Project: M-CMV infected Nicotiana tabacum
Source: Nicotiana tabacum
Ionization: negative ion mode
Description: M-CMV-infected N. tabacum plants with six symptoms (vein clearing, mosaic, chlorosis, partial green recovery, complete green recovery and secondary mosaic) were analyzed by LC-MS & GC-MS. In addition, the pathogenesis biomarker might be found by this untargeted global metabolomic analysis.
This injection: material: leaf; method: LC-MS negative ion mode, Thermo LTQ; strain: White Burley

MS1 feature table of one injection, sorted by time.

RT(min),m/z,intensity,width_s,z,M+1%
1.91,296.3,6.6e2,2,-,-
1.91,367.2,6.6e2,4,-,-
1.91,332.2,6.2e2,2,-,-
1.91,303.1,6.0e2,5,-,-
1.92,231.1,2.8e3,3,-,-
1.92,240.1,1.6e3,2,-,-
1.92,215.1,1.5e3,4,-,-
1.92,265.1,1.5e3,2,-,-
1.92,289.1,1.4e3,2,-,-
1.92,357.3,1.3e3,2,-,-
1.92,356.1,1.3e3,2,-,-
1.92,333.3,9.1e2,3,-,-
1.92,350.1,8.3e2,2,-,-
1.92,458.3,7.3e2,2,-,-
1.92,397.2,6.7e2,3,-,-
1.93,232.1,2.9e3,6,-,-
1.93,323.2,1.6e3,2,-,-
1.93,233.1,1.3e3,3,-,-
1.93,212.1,1.3e3,4,-,-
1.93,235.1,6.8e2,4,-,-
1.93,224.0,6.0e2,4,-,-
1.94,270.2,2.5e3,2,-,-
1.94,222.1,2.4e3,2,-,-
1.94,399.0,1.1e3,4,1,42
1.94,210.0,8.4e2,6,-,-
1.95,551.2,2.1e3,3,1,28
1.95,248.1,9.9e2,4,-,-
1.95,449.3,9.4e2,2,-,-
1.95,282.2,6.5e2,16,-,-
1.95,325.1,6.3e2,14,-,-
1.95,260.1,6.2e2,6,-,-
1.95,243.1,1.8e3,4,-,-
1.95,236.1,1.1e3,6,-,-
1.95,326.1,1.1e3,2,-,-
1.95,261.1,6.6e2,6,-,-
1.96,90.3,4.7e3,4,-,-
1.96,236.6,2.1e3,10,-,-
1.97,419.3,1.1e3,2,-,-
1.97,369.2,9.6e2,4,-,-
1.98,265.2,2.2e3,3,-,-
1.98,335.1,1.3e3,2,-,-
1.98,331.1,9.0e2,3,-,-
1.99,266.1,1.4e3,2,-,-
2.00,504.2,2.1e3,3,1,41
2.01,431.2,1.5e3,2,1,36
2.01,278.2,9.1e2,3,-,-
2.01,241.1,2.9e3,3,-,-
2.01,243.1,2.3e3,2,-,-
2.01,398.2,1.9e3,2,1,29
2.01,481.3,1.3e3,2,1,46
2.01,506.3,1.2e3,3,-,-
2.01,401.2,1.0e3,3,-,-
2.01,377.1,9.6e2,3,-,-
2.01,499.3,8.7e2,3,-,-
2.01,507.4,7.2e2,2,-,-
2.01,370.2,6.7e2,5,-,-
2.01,400.2,6.1e2,3,-,-
2.02,295.0,1.8e3,2,-,-
2.02,224.3,9.8e2,9,-,-
2.02,190.2,8.0e2,9,-,-
2.02,324.1,7.5e2,2,-,-
2.02,275.1,7.0e2,5,-,-
2.03,436.3,3.2e3,3,1,22
2.03,403.2,2.3e3,3,-,-
2.03,345.1,1.2e3,3,-,-
2.03,359.1,1.0e3,3,-,-
2.03,536.1,8.7e2,2,-,-
2.03,511.2,7.2e2,4,-,-
2.04,445.2,9.4e2,3,-,-
2.05,251.1,1.5e3,6,-,-
2.06,252.0,5.1e3,3,-,-
2.06,433.2,6.2e2,2,-,-
2.06,373.1,6.1e2,13,-,-
2.06,382.1,3.5e3,2,1,22
2.06,504.2,3.2e3,2,-,-
2.06,489.0,2.2e3,1,1,29
2.06,769.2,1.4e3,2,1,44
2.06,236.2,1.1e3,7,-,-
2.06,319.3,9.3e2,6,-,-
2.06,286.3,6.8e2,3,-,-
2.07,449.3,2.7e3,3,1,34
2.07,353.1,1.6e3,3,-,-
2.07,379.0,1.1e3,3,-,-
2.07,448.5,7.7e2,4,-,-
2.08,222.7,2.5e3,3,-,-
2.08,160.3,2.0e3,4,-,-
2.08,499.2,6.9e2,2,-,-
2.09,173.0,3.0e3,3,1,21
2.09,90.3,3.0e3,3,-,-
2.09,411.1,1.5e3,3,1,35
2.09,294.0,6.5e2,4,-,-
2.11,506.3,1.3e3,3,-,-
2.11,330.1,6.1e2,3,-,-
2.11,338.1,5.9e2,3,-,-
2.11,182.0,3.2e3,3,-,-
2.11,289.1,2.4e3,2,-,-
2.11,337.1,1.3e3,2,-,-
2.11,266.0,9.5e2,6,-,-
2.11,282.4,8.2e2,2,-,-
2.11,688.1,7.4e2,3,-,-
2.12,315.2,1.0e3,5,-,-
2.12,359.2,9.4e2,4,-,-
2.12,592.1,8.5e2,3,-,-
2.12,267.1,8.1e2,5,-,-
2.13,221.1,1.0e3,11,-,-
2.14,401.1,2.4e3,2,1,27
2.14,595.2,9.2e2,2,-,-
2.14,389.0,7.3e2,3,-,-
2.15,349.1,3.0e3,2,1,24
2.15,188.1,2.5e3,2,-,-
2.16,529.2,5.3e3,2,1,27
2.16,272.2,2.2e3,2,-,-
2.16,288.2,1.4e3,4,-,-
2.16,514.4,1.1e3,2,-,-
2.16,313.2,9.1e2,3,-,-
2.16,309.1,9.1e2,5,-,-
2.16,491.4,8.2e2,2,-,-
2.16,202.2,8.1e2,6,-,-
2.16,290.2,7.9e2,3,-,-
2.16,262.2,7.6e2,3,-,-
2.16,273.1,7.4e2,5,-,-
2.16,479.3,6.1e2,3,-,-
2.16,268.1,6.1e2,5,-,-
2.16,455.3,4.3e3,2,1,29
2.16,292.0,3.7e3,2,1,29
2.16,201.2,3.0e3,5,-,-
2.16,331.2,2.7e3,2,-,-
2.16,230.1,1.5e3,4,-,-
2.16,446.2,1.4e3,2,-,-
2.16,879.4,1.3e3,3,1,81
2.16,263.1,1.2e3,4,-,-
2.16,388.4,1.1e3,3,-,-
2.16,539.4,1.0e3,4,-,-
2.16,700.4,7.9e2,2,-,-
2.16,499.2,7.7e2,2,-,-
2.16,497.2,7.7e2,2,-,-
2.16,447.3,7.7e2,3,-,-
2.16,291.3,7.2e2,4,-,-
2.17,258.2,5.5e3,2,1,19
2.17,302.0,3.6e3,2,1,21
2.17,253.2,3.2e3,3,-,-
2.17,414.4,2.9e3,2,-,-
2.17,244.2,2.4e3,2,-,-
2.17,663.5,2.4e3,2,-,-
2.17,248.1,2.0e3,3,-,-
2.17,859.4,1.8e3,3,1,57
2.17,222.2,1.7e3,5,-,-
2.17,369.3,1.6e3,4,-,-
2.17,621.6,1.2e3,2,-,-
2.17,563.3,1.2e3,2,-,-
2.17,280.1,1.1e3,4,-,-
2.17,246.1,1.1e3,3,-,-
2.17,381.2,1.1e3,2,-,-
2.17,858.4,1.0e3,2,-,-
2.17,472.2,1.0e3,3,-,-
2.17,301.2,9.6e2,5,-,-
2.17,387.4,8.7e2,3,-,-
2.17,646.3,8.0e2,3,-,-
2.17,395.3,7.9e2,2,-,-
2.17,329.4,7.2e2,2,-,-
2.17,620.7,7.0e2,3,-,-
2.17,478.2,6.2e2,3,-,-
2.17,376.4,6.0e2,5,-,-
2.18,438.3,3.0e3,2,-,-
2.18,111.2,2.4e3,5,-,-
2.18,231.1,2.1e3,6,-,-
2.18,271.2,1.4e3,3,-,-
2.18,307.9,1.3e3,3,-,-
2.18,322.0,1.0e3,2,-,-
2.18,549.1,1.0e3,2,-,-
2.18,454.2,9.1e2,2,-,-
2.18,240.1,8.7e2,3,-,-
2.18,361.2,8.7e2,3,-,-
2.18,437.5,6.3e2,3,-,-
2.18,321.1,6.2e2,4,-,-
2.19,412.1,3.4e3,2,1,23
2.19,643.3,1.3e3,2,-,-
2.19,434.3,1.0e3,3,-,-
2.19,264.2,9.7e2,6,-,-
2.19,396.3,8.7e2,3,-,-
2.19,391.1,8.1e2,3,-,-
2.19,409.2,8.0e2,4,-,-
2.19,405.3,7.9e2,3,-,-
2.19,373.2,7.7e2,5,-,-
2.19,384.0,7.7e2,3,-,-
2.19,335.1,7.3e2,3,-,-
2.19,386.3,3.1e3,1,-,-
2.19,451.2,1.9e3,3,1,27
2.19,407.2,9.1e2,2,-,-
2.19,579.4,8.8e2,4,-,-
2.19,429.3,7.6e2,4,-,-
2.19,287.1,7.5e2,3,-,-
2.19,286.2,7.3e2,3,-,-
2.19,86.1,6.7e2,4,-,-
2.19,314.3,6.1e2,7,-,-
2.20,289.0,4.1e3,2,-,-
2.20,245.1,3.2e3,2,-,-
2.20,144.2,2.0e3,14,-,-
2.20,288.4,1.3e3,2,-,-
2.21,423.1,2.3e3,2,1,25
